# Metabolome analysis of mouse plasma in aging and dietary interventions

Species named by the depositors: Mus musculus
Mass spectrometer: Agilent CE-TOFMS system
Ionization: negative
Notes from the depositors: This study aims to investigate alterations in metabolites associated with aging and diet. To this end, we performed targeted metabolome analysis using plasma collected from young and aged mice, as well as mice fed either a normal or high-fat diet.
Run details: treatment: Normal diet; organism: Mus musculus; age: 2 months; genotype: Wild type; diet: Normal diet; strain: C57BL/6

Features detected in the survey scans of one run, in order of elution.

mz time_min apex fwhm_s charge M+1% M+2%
60.374 17.43 4.7e3 5 - - -
121.291 17.43 2.2e3 5 - - -
61.600 17.44 1.6e3 5 - - -
121.656 17.44 1.6e3 10 - - -
92.616 17.44 1.5e3 9 - - -
120.920 17.46 2.6e3 7 - - -
120.977 17.46 2.5e3 7 - - -
60.328 17.47 5.4e3 9 - - -
119.988 17.48 6.2e3 4 - - -
58.629 17.48 3.9e3 7 - - -
194.984 17.48 2.5e3 6 - - -
61.481 17.49 1.9e3 7 - - -
60.622 17.51 3.6e3 6 - - -
58.713 17.52 4.1e3 7 - - -
61.163 17.52 2.5e3 3 - - -
61.582 17.52 1.7e3 11 - - -
118.527 17.53 1.8e3 7 - - -
72.993 17.55 1.4e3 25 - - -
119.904 17.56 7.1e3 4 - - -
61.112 17.57 3.1e3 7 - - -
121.316 17.57 2.0e3 7 - - -
61.445 17.57 2.0e3 10 - - -
124.035 17.57 1.9e3 5 - - -
682.022 17.58 1.5e3 7 - - -
119.962 17.59 6.7e3 5 - - -
194.984 17.59 2.3e3 15 - - -
92.336 17.60 3.6e3 7 - - -
144.995 17.61 2.2e3 94 - - -
94.016 17.62 4.8e3 182 - - -
121.214 17.62 2.2e3 9 - - -
60.224 17.63 6.1e3 7 - - -
121.188 17.63 2.3e3 5 - - -
106.021 17.63 1.9e3 16 - - -
120.549 17.65 3.7e3 4 - - -
61.600 17.65 1.6e3 5 - - -
123.993 17.66 1.9e3 8 3 35 -
192.066 17.67 2.1e3 15 - - -
118.615 17.67 1.8e3 9 - - -
92.627 17.67 1.6e3 4 - - -
61.710 17.67 1.6e3 7 - - -
61.874 17.67 1.4e3 9 - - -
120.421 17.68 4.2e3 8 - - -
92.313 17.68 3.4e3 9 - - -
121.752 17.68 1.5e3 9 - - -
61.381 17.70 1.9e3 8 - - -
62.067 17.71 1.5e3 16 - - -
89.023 17.71 1.5e3 15 - - -
150.048 17.71 1.5e3 5 - - -
92.218 17.72 4.8e3 3 - - -
60.419 17.72 4.5e3 3 - - -
118.805 17.72 1.7e3 6 - - -
118.844 17.72 1.5e3 6 - - -
61.181 17.73 2.4e3 4 - - -
61.628 17.75 1.5e3 6 - - -
60.116 17.76 9.2e3 14 - - -
60.396 17.76 4.7e3 5 - - -
120.492 17.76 3.9e3 5 - - -
92.190 17.77 4.6e3 5 - - -
60.804 17.77 3.0e3 5 - - -
60.863 17.78 2.6e3 5 - - -
118.097 17.78 1.9e3 7 - - -
60.945 17.79 2.7e3 3 - - -
121.605 17.79 1.6e3 7 - - -
61.090 17.80 3.1e3 5 - - -
121.201 17.80 2.3e3 7 - - -
92.291 17.81 3.6e3 7 - - -
92.314 17.81 3.3e3 5 - - -
61.500 17.82 1.9e3 5 - - -
106.021 17.82 1.8e3 8 - - -
60.112 17.85 9.1e3 5 - - -
58.660 17.86 3.9e3 7 - - -
61.427 17.86 1.9e3 7 - - -
92.147 17.87 1.0e4 9 - - -
682.030 17.87 1.6e3 8 - - -
60.954 17.88 2.4e3 7 - - -
118.857 17.89 1.6e3 5 - - -
120.173 17.91 7.2e3 8 - - -
60.166 17.91 6.6e3 4 - - -
123.993 17.91 1.9e3 23 - - -
94.996 17.91 1.6e3 16 - - -
59.846 17.92 8.8e3 7 - - -
120.204 17.92 7.4e3 8 - - -
60.758 17.93 3.0e3 6 - - -
137.047 17.93 2.1e3 96 - - -
61.491 17.93 1.8e3 9 - - -
89.024 17.93 1.5e3 13 - - -
60.727 17.95 3.0e3 5 - - -
121.137 17.95 2.8e3 4 - - -
60.645 17.96 3.3e3 7 - - -
61.089 17.96 3.3e3 6 - - -
120.817 17.97 2.6e3 5 - - -
194.984 17.98 2.7e3 10 - - -
61.431 17.98 1.9e3 3 - - -
61.618 17.98 1.7e3 7 - - -
61.641 17.98 1.6e3 7 - - -
58.709 18.00 4.3e3 7 - - -
60.949 18.00 2.6e3 8 - - -
77.996 18.02 4.6e3 132 - - -
60.166 18.05 6.7e3 7 - - -
58.972 18.05 4.4e3 5 - - -
91.034 18.05 2.0e3 11 - - -
117.947 18.05 1.4e3 9 - - -
60.121 18.06 9.0e3 7 - - -
58.802 18.06 4.1e3 5 - - -
118.736 18.06 1.9e3 5 - - -
106.021 18.06 1.8e3 8 - - -
60.854 18.07 2.8e3 4 - - -
92.458 18.07 2.4e3 9 - - -
119.840 18.08 8.3e3 6 - - -
92.313 18.08 3.6e3 21 - - -
121.316 18.09 2.0e3 9 - - -
61.564 18.09 1.6e3 5 - - -
92.223 18.10 4.6e3 5 - - -
121.566 18.11 1.7e3 9 - - -
61.090 18.12 3.2e3 7 - - -
61.445 18.14 1.8e3 4 - - -
60.437 18.15 4.5e3 7 - - -
58.767 18.15 4.3e3 5 - - -
60.763 18.15 3.1e3 6 - - -
118.312 18.15 2.0e3 15 - - -
121.714 18.15 1.5e3 5 - - -
60.419 18.16 4.4e3 3 - - -
120.823 18.16 2.7e3 5 - - -
144.991 18.16 2.0e3 11 - - -
94.992 18.16 1.7e3 32 - - -
61.650 18.16 1.6e3 7 - - -
118.268 18.17 2.2e3 5 - - -
118.217 18.17 2.0e3 6 - - -
58.900 18.19 4.3e3 4 - - -
60.808 18.19 2.9e3 6 - - -
60.641 18.20 3.3e3 7 - - -
120.939 18.20 2.4e3 5 - - -
121.707 18.20 1.5e3 5 - - -
61.600 18.22 1.6e3 5 - - -
121.624 18.25 1.7e3 7 - - -
60.482 18.26 4.3e3 5 - - -
120.293 18.27 5.7e3 5 - - -
121.181 18.28 2.5e3 5 - - -
123.990 18.28 1.9e3 5 - - -
119.860 18.30 8.2e3 6 - - -
119.988 18.30 6.3e3 11 - - -
58.941 18.30 4.9e3 7 - - -
60.953 18.30 2.6e3 7 - - -
61.518 18.30 1.8e3 6 - - -
60.872 18.31 2.7e3 7 - - -
118.501 18.34 1.9e3 7 - - -
92.593 18.34 1.8e3 5 - - -
118.615 18.34 1.8e3 5 - - -
120.173 18.35 7.5e3 29 - - -
92.162 18.35 5.8e3 10 - - -
194.989 18.35 2.5e3 43 - - -
92.132 18.36 1.1e4 11 - - -
61.728 18.36 1.7e3 8 - - -
294.981 18.36 1.7e3 27 - - -
61.957 18.36 1.4e3 9 - - -
60.112 18.37 8.8e3 5 - - -
94.995 18.37 1.6e3 7 - - -
89.028 18.37 1.5e3 9 - - -
92.459 18.38 2.2e3 7 - - -
124.035 18.38 2.1e3 12 - - -
121.586 18.38 1.6e3 7 - - -
59.887 18.39 8.2e3 6 - - -
58.785 18.39 4.4e3 7 - - -
92.146 18.40 1.0e4 9 - - -
60.270 18.41 5.9e3 6 - - -
61.418 18.41 2.0e3 6 - - -
60.247 18.42 5.7e3 6 - - -
58.967 18.42 4.4e3 5 - - -
60.645 18.42 3.2e3 4 - - -
60.872 18.42 2.6e3 4 - - -
61.254 18.42 2.2e3 14 - - -
106.021 18.42 1.9e3 19 - - -
120.210 18.44 6.6e3 5 - - -
61.290 18.44 2.2e3 4 - - -
121.393 18.44 1.8e3 6 - - -
61.454 18.44 1.7e3 5 - - -
60.781 18.45 2.9e3 7 - - -
121.701 18.45 1.5e3 6 - - -
119.777 18.46 9.0e3 6 - - -
120.747 18.46 2.8e3 6 - - -
194.984 18.46 2.2e3 9 - - -
118.489 18.46 1.8e3 9 - - -
121.554 18.46 1.8e3 7 - - -
118.958 18.46 1.6e3 6 - - -
60.116 18.47 8.8e3 13 - - -
120.600 18.47 3.5e3 7 - - -
118.046 18.47 1.8e3 6 - - -
61.591 18.48 1.7e3 5 - - -
121.663 18.48 1.5e3 5 - - -
120.561 18.49 3.7e3 8 - - -
92.604 18.49 1.7e3 3 - - -
61.696 18.49 1.6e3 6 - - -
61.673 18.49 1.5e3 7 - - -
118.350 18.50 1.9e3 3 - - -
118.983 18.50 1.8e3 7 - - -
77.022 18.51 1.9e3 33 - - -
682.023 18.54 1.6e3 63 - - -
60.700 18.55 3.2e3 7 - - -
61.636 18.55 1.6e3 9 - - -
60.464 18.56 4.3e3 7 - - -
